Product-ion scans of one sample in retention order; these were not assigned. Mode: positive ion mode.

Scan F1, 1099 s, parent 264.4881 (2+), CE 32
mass/charge,intensity
227.452,100
234.460,45
236.457,44
227.953,33
220.444,22
146.974,17
234.961,16
243.465,16
236.957,15
289.919,14
96.938,11
229.450,10
74.938,10
128.964,9

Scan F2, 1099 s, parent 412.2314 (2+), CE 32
mass/charge,intensity
100.112,100
80.948,78
327.205,51
61.106,33
113.263,27

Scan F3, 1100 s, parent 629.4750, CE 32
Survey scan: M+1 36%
mass/charge,intensity
629.470,100
597.445,42
331.188,6
174.955,4
146.891,4

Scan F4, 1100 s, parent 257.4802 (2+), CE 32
mass/charge,intensity
210.972,100
180.961,72
196.957,62
202.886,46
218.880,36
217.885,34
125.027,33
224.988,28
194.977,26
227.453,23
80.948,15
166.946,15
243.001,14
219.884,13

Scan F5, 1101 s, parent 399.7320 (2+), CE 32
mass/charge,intensity
311.293,100
331.938,28
57.070,27
183.006,26
90.977,20
85.101,17
696.461,16
706.442,16
101.311,16
384.961,16
584.681,15
91.733,15

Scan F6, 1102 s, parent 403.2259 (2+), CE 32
mass/charge,intensity
95.086,100
266.283,94
364.260,87
229.939,85
81.070,81
216.952,80
198.943,77
283.263,76
79.054,58
522.155,57
254.970,57
121.100,54
91.054,53
228.942,49

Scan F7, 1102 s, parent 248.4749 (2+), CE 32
mass/charge,intensity
227.451,100
188.022,84
159.065,76
220.445,66
147.990,50
189.006,48
234.028,47
236.455,43
227.953,40
146.975,40
289.918,33
186.005,31
233.152,27
220.942,23

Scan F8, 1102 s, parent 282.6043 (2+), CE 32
mass/charge,intensity
267.963,100
228.941,53
250.178,37
211.879,36
181.926,34
229.939,34
59.930,31
195.877,28
306.984,24
267.871,24
253.988,22
153.981,20
243.926,20
140.984,17

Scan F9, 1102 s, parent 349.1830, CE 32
mass/charge,intensity
349.183,100
320.959,7
272.982,7
302.947,6
200.879,5
216.874,5
218.889,5
139.016,2
199.868,1
214.897,1
217.878,1
338.971,1
72.939,1

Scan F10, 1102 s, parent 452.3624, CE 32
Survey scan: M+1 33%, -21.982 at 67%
mass/charge,intensity
452.364,100
275.940,6
202.873,6
184.075,5
186.067,5
203.882,5
218.867,4
289.910,3
430.495,3
315.810,3
367.085,3
138.984,3
321.812,3

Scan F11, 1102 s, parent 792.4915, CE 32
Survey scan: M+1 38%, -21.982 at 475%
mass/charge,intensity
167.980,100
792.491,89
124.938,62
184.074,59
185.991,23
226.021,12
142.948,11
373.213,9
182.980,9
86.096,7
185.077,7
749.448,7
125.000,5
421.208,4

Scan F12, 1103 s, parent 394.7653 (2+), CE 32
mass/charge,intensity
184.073,100
385.762,38
385.266,20
259.001,16
294.159,16
86.096,15
293.150,15
394.764,11
386.261,10
125.000,8
104.108,7
93.070,7
524.275,7
302.781,6

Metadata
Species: Homo sapiens
Mass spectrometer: Thermo Q Exactive HF-X Orbitrap
Study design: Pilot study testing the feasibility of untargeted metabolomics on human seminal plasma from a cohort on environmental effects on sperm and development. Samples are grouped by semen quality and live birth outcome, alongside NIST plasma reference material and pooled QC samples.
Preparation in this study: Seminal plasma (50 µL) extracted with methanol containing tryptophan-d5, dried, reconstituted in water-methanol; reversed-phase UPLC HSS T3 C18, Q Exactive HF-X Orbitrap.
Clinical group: low semen quality
Birth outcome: Not-live birth
Material: seminal plasma
This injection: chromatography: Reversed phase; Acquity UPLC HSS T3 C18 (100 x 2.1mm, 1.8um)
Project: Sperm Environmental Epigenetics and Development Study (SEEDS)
